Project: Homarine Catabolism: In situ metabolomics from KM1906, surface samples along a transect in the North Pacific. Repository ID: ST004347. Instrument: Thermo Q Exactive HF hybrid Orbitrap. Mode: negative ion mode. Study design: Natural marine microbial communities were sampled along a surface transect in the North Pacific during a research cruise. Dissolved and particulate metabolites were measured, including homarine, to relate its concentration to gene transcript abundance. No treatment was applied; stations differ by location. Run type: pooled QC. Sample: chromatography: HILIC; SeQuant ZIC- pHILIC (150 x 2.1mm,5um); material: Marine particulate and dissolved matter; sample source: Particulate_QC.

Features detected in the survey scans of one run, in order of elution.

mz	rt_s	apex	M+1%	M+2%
112.998	1246	5.3e4	-	-
116.019	1247	5.3e4	-	-
219.175	1248	6.9e4	-	-
228.933	1248	6.4e4	-	-
180.958	1248	5.7e4	-	-
228.050	1248	3.7e4	-	-
123.976	1249	3.9e4	-	-
63.961	1249	5.1e4	-	-
117.928	1249	4.7e4	-	-
214.081	1251	3.9e5	-	-
212.018	1251	9.0e4	-	-
97.040	1251	7.6e4	-	-
123.901	1251	7.5e4	-	-
152.035	1251	6.0e4	-	-
195.906	1251	5.6e4	-	-
72.008	1251	5.2e4	-	-
134.984	1251	4.5e4	-	-
141.966	1252	6.1e4	-	-
61.018	1253	2.1e5	-	-
212.241	1253	1.0e5	-	-
227.019	1254	1.1e5	-	-
263.912	1254	7.2e4	-	-
135.035	1254	6.2e4	-	-
143.071	1254	6.0e4	-	-
87.019	1256	5.4e4	-	-
93.017	1256	5.0e4	-	-
61.001	1257	2.1e5	-	-
214.934	1257	8.7e4	-	-
166.952	1257	7.4e4	-	-
134.986	1257	4.4e4	-	-
241.923	1258	5.6e4	-	-
61.037	1258	5.2e4	-	-
183.945	1258	6.5e4	-	-
116.949	1258	5.6e4	-	-
258.921	1258	5.6e4	-	-
230.967	1258	5.5e4	-	-
261.913	1258	5.2e4	-	-
184.937	1259	6.3e4	-	-
283.630	1259	5.3e4	-	-
173.977	1260	7.1e4	-	-
157.000	1260	3.5e4	-	-
220.945	1261	5.8e4	-	-
135.055	1264	5.1e4	-	-
122.024	1265	3.7e4	-	-
203.936	1266	7.1e4	-	-
173.083	1266	6.0e4	-	-
179.941	1266	4.1e4	-	-
61.018	1268	2.6e5	-	-
212.241	1268	9.6e4	-	-
174.954	1268	5.9e4	-	-
191.057	1268	5.7e4	-	-
211.912	1268	2.2e5	-	-
112.998	1268	4.6e4	-	-
136.979	1269	8.0e4	-	-
149.046	1270	1.5e5	-	-
173.046	1270	1.0e5	-	-
140.046	1270	7.3e4	-	-
67.029	1270	6.9e4	-	-
184.063	1270	6.3e4	-	-
111.055	1271	1.1e5	-	-
195.947	1271	7.5e4	-	-
262.912	1271	4.5e4	-	-
156.000	1272	1.7e5	-	-
71.013	1272	8.9e4	-	-
216.089	1272	7.7e4	-	-
212.017	1275	9.9e4	-	-
184.938	1275	5.3e4	-	-
198.078	1276	7.7e4	-	-
152.035	1276	6.2e4	-	-
61.017	1278	3.6e5	-	-
203.936	1278	7.1e4	-	-
130.040	1279	1.8e5	-	-
143.071	1279	7.5e4	-	-
241.923	1279	6.4e4	-	-
151.039	1281	4.2e4	-	-
174.954	1283	6.2e4	-	-
195.906	1283	5.8e4	-	-
165.019	1283	5.8e4	-	-
154.968	1283	4.1e4	-	-
61.037	1284	5.9e4	-	-
117.928	1284	4.9e4	-	-
156.000	1285	1.3e5	-	-
205.073	1285	6.5e4	-	-
214.081	1286	3.4e5	-	-
227.020	1286	1.1e5	-	-
165.041	1286	6.3e4	-	-
206.163	1286	5.9e4	-	-
98.966	1286	4.2e4	-	-
136.051	1287	3.7e5	-	-
137.046	1287	8.3e4	-	-
98.035	1287	6.3e4	-	-
142.962	1287	6.2e4	-	-
219.175	1287	4.9e4	-	-
61.036	1288	5.9e4	-	-
228.934	1290	5.8e4	-	-
152.035	1290	5.0e4	-	-
225.089	1291	7.1e4	-	-
192.951	1291	6.5e4	-	-
184.937	1291	5.7e4	-	-
255.100	1291	4.0e4	-	-
61.017	1292	3.8e5	-	-
118.040	1292	3.1e5	-	-
200.094	1292	6.3e4	-	-
156.056	1292	5.5e4	-	-
185.083	1292	4.8e4	-	-
107.049	1293	4.8e4	-	-
134.984	1293	4.5e4	-	-
108.056	1294	5.5e4	-	-
134.985	1294	4.1e4	-	-
184.063	1295	9.0e4	-	-
261.913	1296	7.0e4	-	-
283.630	1296	4.8e4	-	-
171.102	1296	4.2e4	-	-
114.985	1297	5.3e4	-	-
196.448	1297	5.2e4	-	-
61.036	1297	5.1e4	-	-
92.966	1297	4.7e4	-	-
91.980	1297	3.2e4	-	-
136.979	1297	7.2e4	-	-
263.912	1297	5.7e4	-	-
131.035	1299	3.1e5	-	-
121.040	1299	2.4e5	-	-
67.029	1299	1.2e5	-	-
216.089	1299	1.2e5	-	-
150.030	1299	1.1e5	-	-
133.059	1299	1.0e5	-	-
123.019	1299	9.7e4	-	-
134.071	1299	9.1e4	-	-
108.056	1299	7.0e4	-	-
117.019	1299	6.4e4	-	-
132.020	1299	6.1e4	-	-
128.034	1299	5.7e4	-	-
98.035	1300	1.0e5	-	-
165.078	1300	1.0e5	-	-
227.021	1300	9.1e4	-	-
225.089	1300	8.5e4	-	-
135.019	1300	5.7e4	-	-
143.071	1300	4.5e4	-	-
152.035	1301	5.4e4	-	-
158.047	1302	7.8e4	-	-
214.934	1302	7.2e4	-	-
203.057	1302	5.3e4	-	-
232.084	1302	4.9e4	-	-
133.051	1303	2.9e5	-	-
146.035	1303	1.6e5	-	-
198.078	1303	1.4e5	-	-
227.016	1303	1.3e5	-	-
201.078	1303	1.2e5	-	-
185.083	1303	1.2e5	-	-
174.067	1303	1.1e5	-	-
89.013	1303	1.1e5	-	-
119.061	1303	1.1e5	-	-
193.073	1303	9.3e4	-	-
156.056	1303	8.9e4	-	-
210.079	1303	8.7e4	-	-
147.030	1303	8.7e4	-	-
142.040	1303	8.3e4	-	-
203.093	1303	8.2e4	-	-
196.062	1303	7.8e4	-	-
191.093	1303	7.5e4	-	-
115.029	1303	6.0e4	-	-
123.937	1303	5.1e4	-	-
135.035	1303	4.6e4	-	-
179.057	1304	1.0e5	-	-
100.039	1304	9.9e4	-	-
71.013	1304	7.6e4	-	-
195.947	1304	7.5e4	-	-
72.008	1304	7.5e4	-	-
262.912	1304	7.3e4	-	-
110.024	1304	7.1e4	-	-
112.998	1304	7.1e4	-	-
137.046	1304	6.6e4	-	-
177.041	1304	5.2e4	-	-
127.050	1305	8.3e4	-	-
72.992	1305	6.5e4	-	-
61.009	1305	5.3e4	-	-
172.051	1305	4.9e4	-	-
150.067	1306	3.8e5	-	-
157.051	1306	2.8e5	-	-
124.051	1306	2.8e5	-	-
107.043	1306	2.5e5	-	-
149.046	1306	2.0e5	-	-
116.024	1306	1.7e5	-	-
135.056	1306	1.3e5	-	-
205.073	1306	1.0e5	-	-
96.056	1306	9.9e4	-	-
188.057	1306	9.1e4	-	-
200.094	1306	8.1e4	-	-
151.062	1306	8.0e4	-	-
135.030	1306	7.5e4	-	-
141.966	1306	7.2e4	-	-
104.024	1306	6.1e4	-	-
211.074	1306	5.9e4	-	-
79.029	1306	5.4e4	-	-
149.035	1306	5.2e4	-	-
144.056	1307	1.6e5	-	-
156.908	1307	7.7e4	-	-
165.019	1307	6.0e4	-	-
158.035	1307	5.7e4	-	-
212.240	1307	6.9e4	-	-
61.027	1307	5.8e4	-	-
176.057	1307	4.7e4	-	-
258.944	1308	5.3e4	-	-
192.951	1310	7.0e4	-	-
215.082	1311	7.0e4	-	-
134.984	1312	5.5e4	-	-
93.018	1312	3.9e4	-	-
63.961	1313	5.2e4	-	-
212.017	1314	9.1e4	-	-
107.037	1314	5.6e4	-	-
134.986	1315	6.6e4	-	-
135.035	1315	6.3e4	-	-
136.979	1316	6.8e4	-	-
123.983	1316	4.6e4	-	-
